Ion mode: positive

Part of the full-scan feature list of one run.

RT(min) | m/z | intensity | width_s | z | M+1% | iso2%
7.57 | 177.130 | 2.1e1 | 5 | - | - | -
7.57 | 507.383 | 1.6e1 | 4 | - | - | -
7.58 | 112.016 | 3.0e1 | 6 | - | - | -
7.58 | 145.924 | 7.5e0 | 4 | - | - | -
7.59 | 387.182 | 3.2e1 | 6 | - | - | -
7.59 | 159.117 | 2.1e1 | 5 | - | - | -
7.59 | 141.004 | 5.1e0 | 6 | - | - | -
7.59 | 155.988 | 3.0e0 | 5 | - | - | -
7.60 | 171.993 | 1.2e1 | 7 | - | - | -
7.60 | 114.975 | 1.0e1 | 9 | - | - | -
7.62 | 111.522 | 1.1e1 | 18 | - | - | -
7.64 | 115.964 | 1.4e1 | 5 | - | - | -
7.64 | 393.165 | 3.0e0 | 4 | - | - | -
7.64 | 601.329 | 2.5e1 | 4 | - | - | -
7.64 | 109.106 | 5.1e0 | 10 | - | - | -
7.65 | 600.322 | 1.5e1 | 3 | - | - | -
7.65 | 452.228 | 1.3e1 | 4 | - | - | -
7.66 | 278.229 | 9.6e0 | 3 | - | - | -
7.67 | 137.132 | 1.7e1 | 5 | - | - | -
7.67 | 121.103 | 1.4e1 | 4 | - | - | -
7.69 | 119.087 | 1.6e1 | 3 | - | - | -
7.69 | 145.932 | 1.1e1 | 4 | - | - | -
7.69 | 154.998 | 1.3e1 | 5 | - | - | -
7.69 | 112.964 | 1.2e1 | 5 | - | - | -
7.70 | 111.989 | 1.9e1 | 5 | - | - | -
7.70 | 182.989 | 1.5e1 | 4 | - | - | -
7.70 | 142.993 | 5.1e0 | 3 | - | - | -
7.70 | 112.525 | 5.1e0 | 6 | - | - | -
7.72 | 169.980 | 1.6e1 | 7 | - | - | -
7.72 | 153.970 | 3.0e0 | 4 | - | - | -
7.73 | 158.004 | 1.5e1 | 6 | - | - | -
7.73 | 117.963 | 1.2e1 | 5 | - | - | -
7.73 | 391.281 | 6.1e0 | 6 | - | - | -
7.73 | 153.015 | 5.1e0 | 5 | - | - | -
7.73 | 185.992 | 4.1e0 | 8 | - | - | -
7.74 | 184.985 | 1.3e1 | 4 | - | - | -
7.74 | 236.942 | 9.1e0 | 5 | - | - | -
7.74 | 243.889 | 4.1e0 | 4 | - | - | -
7.74 | 139.027 | 3.0e0 | 4 | - | - | -
7.75 | 236.949 | 8.1e0 | 6 | - | - | -
7.75 | 101.510 | 5.1e0 | 3 | - | - | -
7.77 | 111.985 | 1.9e1 | 12 | - | - | -
7.77 | 100.510 | 1.7e1 | 21 | - | - | -
7.77 | 143.964 | 1.1e1 | 6 | - | - | -
7.79 | 112.961 | 1.8e1 | 12 | - | - | -
7.79 | 156.973 | 1.5e1 | 4 | - | - | -
7.79 | 142.968 | 7.1e0 | 4 | - | - | -
7.79 | 100.010 | 6.1e0 | 7 | - | - | -
7.80 | 145.935 | 1.1e1 | 4 | - | - | -
7.80 | 102.013 | 6.2e0 | 4 | - | - | -
7.80 | 109.103 | 3.0e0 | 6 | - | - | -
7.80 | 199.178 | 3.0e0 | 6 | - | - | -
7.81 | 112.522 | 9.1e0 | 4 | - | - | -
7.81 | 566.314 | 2.0e0 | 5 | - | - | -
7.82 | 159.973 | 1.5e1 | 4 | - | - | -
7.82 | 147.956 | 5.1e0 | 6 | - | - | -
7.82 | 101.011 | 2.0e0 | 5 | - | - | -
7.83 | 102.098 | 4.2e0 | 4 | - | - | -
7.83 | 468.280 | 2.0e0 | 3 | - | - | -
7.84 | 169.977 | 1.5e1 | 5 | - | - | -
7.84 | 158.011 | 1.3e1 | 3 | - | - | -
7.84 | 109.103 | 3.0e0 | 6 | - | - | -
7.85 | 114.969 | 1.2e1 | 7 | - | - | -
7.86 | 115.967 | 1.8e1 | 4 | - | - | -
7.86 | 117.962 | 8.1e0 | 6 | - | - | -
7.86 | 102.017 | 6.1e0 | 5 | - | - | -
7.86 | 131.971 | 5.1e0 | 8 | - | - | -
7.86 | 249.067 | 6.2e0 | 2 | - | - | -
7.86 | 153.993 | 5.1e0 | 3 | - | - | -
7.86 | 103.963 | 2.0e0 | 4 | - | - | -
7.87 | 680.272 | 1.0e1 | 6 | - | - | -
7.87 | 140.997 | 8.1e0 | 11 | - | - | -
7.88 | 184.991 | 1.1e1 | 6 | - | - | -
7.88 | 137.994 | 6.1e0 | 3 | - | - | -
7.88 | 311.107 | 6.1e0 | 2 | - | - | -
7.89 | 640.268 | 1.1e1 | 3 | - | - | -
7.90 | 301.254 | 3.8e1 | 4 | - | - | -
7.90 | 531.302 | 3.0e1 | 6 | - | - | -
7.90 | 283.247 | 1.9e1 | 3 | - | - | -
7.90 | 158.005 | 1.5e1 | 10 | - | - | -
7.90 | 149.950 | 5.1e0 | 6 | - | - | -
7.91 | 199.989 | 6.1e0 | 6 | - | - | -
7.91 | 142.963 | 6.1e0 | 4 | - | - | -
7.91 | 738.159 | 4.1e0 | 6 | - | - | -
7.91 | 625.252 | 2.0e0 | 2 | - | - | -
7.92 | 156.972 | 1.2e1 | 4 | - | - | -
7.93 | 149.957 | 9.1e0 | 5 | - | - | -
7.93 | 143.043 | 4.5e0 | 3 | - | - | -
7.94 | 485.285 | 7.1e0 | 6 | - | - | -
7.96 | 171.998 | 1.5e1 | 5 | - | - | -
7.97 | 182.992 | 1.7e1 | 4 | - | - | -
7.97 | 487.316 | 8.1e0 | 3 | - | - | -
7.97 | 127.966 | 4.1e0 | 4 | - | - | -
7.97 | 111.521 | 1.4e1 | 8 | - | - | -
7.98 | 143.962 | 1.5e1 | 9 | - | - | -
7.98 | 145.931 | 1.3e1 | 6 | - | - | -
7.98 | 340.852 | 2.0e0 | 4 | - | - | -
7.99 | 529.296 | 4.1e0 | 4 | - | - | -
8.02 | 159.969 | 1.6e1 | 8 | - | - | -
8.02 | 110.519 | 5.0e0 | 3 | - | - | -
8.02 | 680.281 | 6.1e0 | 3 | - | - | -
8.02 | 109.027 | 4.1e0 | 6 | - | - | -
8.02 | 102.099 | 4.1e0 | 7 | - | - | -
8.03 | 638.235 | 2.0e1 | 5 | - | - | -
8.03 | 184.983 | 1.7e1 | 6 | - | - | -
8.03 | 114.975 | 1.1e1 | 6 | - | - | -
8.03 | 469.271 | 4.1e0 | 4 | - | - | -
8.04 | 139.992 | 1.8e1 | 5 | - | - | -
8.04 | 169.982 | 1.6e1 | 6 | - | - | -
8.04 | 303.881 | 8.1e0 | 4 | - | - | -
8.04 | 257.229 | 7.1e0 | 3 | - | - | -
8.04 | 100.016 | 4.1e0 | 6 | - | - | -
8.06 | 302.265 | 6.1e0 | 5 | - | - | -
8.06 | 113.017 | 5.1e0 | 11 | - | - | -
8.06 | 485.295 | 4.1e0 | 4 | - | - | -
8.07 | 159.961 | 1.1e1 | 6 | - | - | -
8.07 | 165.990 | 6.7e0 | 6 | - | - | -
8.08 | 101.508 | 3.0e0 | 5 | - | - | -
8.08 | 131.964 | 4.1e0 | 4 | - | - | -
8.09 | 115.969 | 1.5e1 | 9 | - | - | -
8.09 | 153.977 | 7.1e0 | 3 | - | - | -
8.10 | 176.971 | 5.7e0 | 3 | - | - | -
8.12 | 102.512 | 3.0e0 | 4 | - | - | -
8.12 | 126.976 | 2.0e0 | 3 | - | - | -
8.13 | 112.520 | 8.7e0 | 4 | - | - | -
8.13 | 137.992 | 7.1e0 | 2 | - | - | -
8.13 | 111.984 | 2.9e1 | 20 | - | - | -
8.15 | 169.975 | 1.6e1 | 5 | - | - | -
8.17 | 130.008 | 9.1e0 | 12 | - | - | -
8.17 | 117.955 | 7.9e0 | 4 | - | - | -
8.17 | 117.935 | 6.0e0 | 5 | - | - | -
8.18 | 139.023 | 3.0e0 | 2 | - | - | -
8.18 | 101.511 | 2.0e0 | 5 | - | - | -
8.19 | 143.961 | 1.4e1 | 4 | - | - | -
8.21 | 139.991 | 1.9e1 | 7 | - | - | -
8.21 | 112.968 | 1.4e1 | 5 | - | - | -
8.21 | 102.508 | 4.1e0 | 3 | - | - | -
8.22 | 149.957 | 7.6e0 | 3 | - | - | -
8.23 | 143.958 | 1.6e1 | 4 | - | - | -
8.24 | 100.511 | 1.5e1 | 3 | - | - | -
8.24 | 187.963 | 5.1e0 | 4 | - | - | -
8.24 | 115.968 | 1.7e1 | 11 | - | - | -
8.24 | 303.888 | 1.3e1 | 4 | - | - | -
8.26 | 139.992 | 2.1e1 | 3 | - | - | -
8.26 | 111.523 | 1.2e1 | 4 | - | - | -
8.26 | 138.983 | 8.1e0 | 6 | - | - | -
8.28 | 185.121 | 2.0e0 | 6 | - | - | -
8.28 | 1273.213 | 2.0e0 | 5 | - | - | -
8.29 | 101.009 | 3.0e0 | 4 | - | - | -
8.29 | 108.961 | 2.0e0 | 5 | - | - | -
8.30 | 111.985 | 1.7e1 | 7 | - | - | -
8.30 | 145.930 | 1.2e1 | 2 | - | - | -
8.31 | 100.510 | 1.7e1 | 5 | - | - | -
8.31 | 112.963 | 1.3e1 | 5 | - | - | -
8.31 | 182.186 | 3.0e0 | 4 | - | - | -
8.32 | 184.991 | 1.3e1 | 4 | - | - | -
8.32 | 171.996 | 1.1e1 | 5 | - | - | -
8.33 | 139.996 | 1.6e1 | 6 | - | - | -
8.33 | 187.966 | 5.1e0 | 3 | - | - | -
8.33 | 101.071 | 3.0e0 | 3 | - | - | -
8.34 | 112.522 | 7.1e0 | 6 | - | - | -
8.34 | 297.084 | 3.0e0 | 3 | - | - | -
8.35 | 143.047 | 5.1e0 | 3 | - | - | -
8.36 | 145.938 | 1.9e1 | 3 | - | - | -
8.37 | 158.008 | 1.5e1 | 5 | - | - | -
8.40 | 115.965 | 1.8e1 | 4 | - | - | -
8.40 | 160.962 | 3.0e0 | 5 | - | - | -
8.41 | 228.207 | 1.7e1 | 3 | - | - | -
8.41 | 130.005 | 5.1e0 | 3 | - | - | -
8.41 | 139.990 | 2.0e1 | 5 | - | - | -
8.41 | 114.970 | 1.2e1 | 8 | - | - | -
8.41 | 184.995 | 1.1e1 | 4 | - | - | -
8.41 | 145.932 | 9.4e0 | 5 | - | - | -
8.44 | 154.996 | 1.7e1 | 6 | - | - | -
8.44 | 143.968 | 1.3e1 | 6 | - | - | -
8.45 | 145.959 | 7.1e0 | 4 | - | - | -
8.46 | 171.991 | 1.3e1 | 5 | - | - | -
8.46 | 112.961 | 1.5e1 | 6 | - | - | -
8.46 | 182.989 | 1.1e1 | 4 | - | - | -
8.46 | 126.959 | 8.1e0 | 7 | - | - | -
8.46 | 114.015 | 3.0e0 | 4 | - | - | -
8.47 | 113.013 | 8.1e0 | 3 | - | - | -
8.49 | 102.012 | 7.5e0 | 8 | - | - | -
8.50 | 111.984 | 2.2e1 | 6 | - | - | -
8.50 | 331.221 | 3.0e0 | 3 | - | - | -
8.51 | 169.979 | 1.9e1 | 11 | - | - | -
8.52 | 117.959 | 7.1e0 | 5 | - | - | -
8.52 | 114.976 | 1.6e1 | 5 | - | - | -
8.52 | 236.949 | 9.1e0 | 4 | - | - | -
8.52 | 1461.336 | 2.0e0 | 7 | - | - | -
8.52 | 262.861 | 2.0e0 | 5 | - | - | -
8.53 | 101.507 | 6.4e0 | 4 | - | - | -
8.54 | 171.150 | 5.1e0 | 5 | - | - | -
8.54 | 146.972 | 3.8e0 | 5 | - | - | -
8.54 | 275.883 | 3.0e0 | 5 | - | - | -
8.55 | 184.957 | 5.9e0 | 4 | - | - | -
8.56 | 503.242 | 4.1e0 | 4 | - | - | -
8.57 | 241.893 | 1.6e1 | 4 | - | - | -
8.57 | 156.964 | 5.1e0 | 5 | - | - | -
8.57 | 306.912 | 2.0e0 | 3 | - | - | -
